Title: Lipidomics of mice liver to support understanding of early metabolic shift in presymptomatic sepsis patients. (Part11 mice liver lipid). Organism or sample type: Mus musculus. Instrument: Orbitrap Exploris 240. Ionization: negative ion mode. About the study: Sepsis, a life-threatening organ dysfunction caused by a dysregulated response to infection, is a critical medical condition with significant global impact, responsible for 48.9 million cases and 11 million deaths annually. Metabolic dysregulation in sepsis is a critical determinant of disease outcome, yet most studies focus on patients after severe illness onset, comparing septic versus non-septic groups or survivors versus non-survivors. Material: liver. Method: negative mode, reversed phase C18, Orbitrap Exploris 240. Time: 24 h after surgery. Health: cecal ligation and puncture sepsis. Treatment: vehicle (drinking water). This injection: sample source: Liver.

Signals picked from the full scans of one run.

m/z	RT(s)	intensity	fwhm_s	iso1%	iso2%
500.918	45	1.4e5	4	-	-
421.226	45	1.0e5	6	-	-
654.807	45	9.8e4	12	-	-
305.927	45	8.9e4	13	-	-
400.945	45	4.1e5	3	-	-
433.964	45	3.6e5	4	-	-
384.949	45	3.3e5	3	-	-
241.057	45	3.2e5	3	-	-
398.038	45	2.9e5	4	-	-
398.943	45	2.9e5	3	-	-
381.987	45	2.8e5	3	-	-
201.071	45	2.5e5	4	-	-
530.043	45	2.5e5	3	-	-
378.950	45	2.4e5	3	-	-
576.038	45	2.4e5	3	-	-
203.074	45	2.3e5	3	-	-
225.008	45	2.1e5	4	-	-
339.056	45	2.1e5	3	-	-
447.058	45	2.0e5	3	-	-
434.964	45	1.9e5	3	-	-
399.944	45	1.9e5	3	-	-
700.804	45	1.4e5	10	-	-
396.944	45	1.4e5	3	-	-
227.496	45	1.3e5	3	-	-
564.830	45	1.3e5	17	-	-
319.988	45	1.0e5	4	-	-
576.803	45	9.8e4	10	-	-
586.820	45	9.7e4	17	-	-
768.792	45	9.5e4	5	-	-
305.917	45	8.4e4	45	-	-
367.987	45	7.8e4	5	-	-
460.875	45	7.5e4	14	-	-
452.845	45	7.1e4	7	-	-
367.918	46	3.2e5	3	-	-
371.957	46	3.0e5	5	-	-
431.026	46	2.8e5	4	24	-
386.931	46	2.6e5	4	-	-
328.956	46	2.4e5	3	-	-
377.947	46	2.2e5	4	-	-
369.080	46	1.7e5	4	-	-
632.817	46	1.7e5	42	-	-
359.021	46	1.5e5	3	-	-
370.044	46	1.3e5	5	-	-
296.882	46	7.7e4	7	-	-
560.820	46	7.6e4	22	-	-
423.016	47	3.0e5	5	20	-
368.006	47	1.7e5	5	-	-
486.882	47	1.4e5	13	-	-
418.894	47	1.3e5	45	-	-
394.039	47	1.1e5	5	-	-
554.869	47	1.0e5	23	-	-
278.908	47	9.5e4	28	-	-
508.816	47	9.2e4	12	-	-
712.775	47	7.2e4	4	-	-
297.153	47	2.1e5	6	-	-
234.761	47	9.3e4	10	-	-
328.881	47	8.3e4	3	-	-
232.764	48	1.1e5	18	-	-
294.885	49	1.8e5	150	-	-
492.832	49	6.8e4	9	-	-
373.039	49	3.9e5	3	-	-
409.930	49	1.6e5	3	-	-
451.016	49	1.2e5	3	-	-
419.958	49	9.7e4	3	-	-
375.036	49	7.3e4	3	-	-
325.996	51	1.1e5	3	-	-
309.174	51	1.4e5	3	-	-
461.001	51	9.2e4	3	-	-
311.169	52	3.6e5	5	21	-
459.040	52	2.1e5	5	37	17
619.288	52	9.4e4	3	-	-
473.054	53	1.9e5	3	-	-
479.029	53	1.9e5	3	41	-
497.034	53	1.6e5	3	-	-
396.001	53	1.5e5	3	-	-
441.937	53	1.5e5	3	-	-
401.052	53	1.5e5	3	-	-
442.025	53	1.2e5	3	-	-
497.954	53	1.2e5	3	-	-
445.059	53	1.1e5	3	-	-
451.967	53	9.9e4	5	-	-
460.950	53	9.5e4	3	-	-
397.001	53	8.2e4	3	-	-
462.947	53	6.7e4	3	-	-
388.155	53	3.3e5	3	20	-
313.078	53	1.7e5	3	-	-
297.047	53	1.1e5	6	-	-
403.048	53	1.1e5	3	-	-
445.977	53	8.8e4	4	-	-
232.915	53	7.0e4	12	-	-
520.832	53	6.8e4	32	-	-
586.315	54	9.9e4	3	-	-
353.200	54	9.6e4	3	-	-
210.012	54	7.6e4	3	-	-
211.009	54	6.9e4	3	-	-
423.927	55	2.3e5	3	23	80
443.985	55	1.9e5	3	-	-
465.014	55	8.6e4	3	-	-
410.237	55	6.2e4	3	-	-
562.315	57	1.2e5	5	-	-
325.184	58	3.3e5	7	25	-
293.179	58	1.4e5	3	-	-
224.028	58	1.3e5	5	-	-
475.035	58	9.3e4	3	-	-
441.938	58	6.4e4	5	-	-
680.318	59	4.2e5	4	39	-
810.275	59	2.6e5	4	-	-
552.310	59	1.4e5	3	-	-
748.304	59	1.0e5	3	-	-
940.233	59	8.1e4	3	-	-
732.260	59	7.0e4	3	-	-
501.099	59	6.9e4	4	-	-
742.288	60	4.0e5	4	41	-
602.302	60	1.2e5	3	-	-
664.292	60	1.2e5	3	-	-
878.262	60	1.1e5	3	-	-
872.246	60	9.5e4	3	-	-
229.874	60	8.2e4	12	-	-
728.301	60	7.0e4	4	-	-
800.247	60	6.3e4	4	-	-
474.998	60	6.9e4	3	-	-
313.078	61	1.5e5	3	-	-
533.058	61	7.4e4	5	-	-
654.236	62	3.9e5	3	31	-
592.266	62	3.5e5	4	29	-
722.223	62	2.2e5	3	-	-
306.937	62	1.6e5	14	-	-
640.247	62	1.6e5	3	-	-
790.210	62	9.4e4	3	-	-
784.194	62	8.4e4	3	-	-
660.254	62	7.7e4	3	-	-
274.960	62	7.4e4	10	-	-
248.849	62	6.9e4	12	-	-
507.976	62	6.4e4	3	-	-
718.288	62	2.0e5	3	-	-
656.318	62	1.9e5	3	-	-
786.275	62	1.1e5	3	-	-
724.305	62	8.5e4	4	-	-
295.228	62	8.2e4	4	-	-
389.076	63	1.8e5	3	-	-
211.949	63	8.5e4	14	-	-
538.315	64	3.8e5	3	25	-
203.087	64	2.8e5	5	-	-
554.302	64	1.5e5	3	37	-
201.071	64	1.2e5	10	-	-
558.981	64	1.2e5	3	-	-
435.082	64	9.9e4	3	-	-
559.982	64	7.7e4	3	-	-
678.311	64	6.8e4	4	-	-
632.318	64	3.9e5	4	44	-
373.045	64	3.4e5	3	29	19
547.073	64	2.5e5	3	-	-
571.973	64	2.3e5	3	50	73
582.002	64	2.3e5	3	-	-
571.053	64	2.0e5	3	-	-
544.997	64	1.9e5	3	28	-
762.275	64	1.9e5	3	48	-
477.067	64	1.7e5	3	-	-
515.957	64	1.7e5	3	-	-
519.078	64	1.5e5	3	-	-
616.292	64	1.3e5	3	-	-
475.071	64	1.3e5	3	-	-
517.967	64	1.3e5	5	-	-
504.309	64	1.3e5	3	-	-
824.247	64	1.1e5	3	-	-
614.345	64	1.1e5	3	-	-
470.020	64	1.1e5	3	-	-
519.996	64	9.9e4	4	-	-
534.968	64	9.7e4	3	-	-
892.233	64	9.6e4	5	-	-
700.305	64	9.4e4	4	-	-
680.303	64	9.3e4	3	-	-
530.024	64	7.6e4	3	-	-
362.874	64	7.1e4	52	-	-
778.248	64	6.5e4	6	-	-
497.910	64	6.4e4	3	-	-
227.493	64	6.4e4	5	-	-
319.228	65	3.8e5	3	35	-
568.265	65	1.9e5	3	33	-
507.939	65	1.7e5	3	-	-
698.222	65	1.0e5	3	-	-
616.247	65	9.2e4	2	-	-
509.936	65	8.3e4	3	-	-
760.194	65	7.5e4	2	-	-
337.205	65	7.2e4	3	-	-
339.200	66	1.6e5	7	-	-
535.019	66	1.2e5	5	-	-
450.262	66	9.0e4	4	-	-
606.236	67	1.0e5	2	-	-
544.266	67	6.9e4	3	-	-
526.293	68	8.4e4	3	-	-
528.273	68	8.4e4	3	-	-
533.059	68	7.5e4	7	-	-
526.315	69	6.3e4	3	-	-
609.039	70	9.0e4	3	-	-
590.346	70	3.1e5	4	28	-
614.346	70	6.4e4	3	-	-
205.840	73	1.3e5	15	-	-
234.761	74	6.8e4	13	-	-
502.294	74	6.7e4	3	-	-
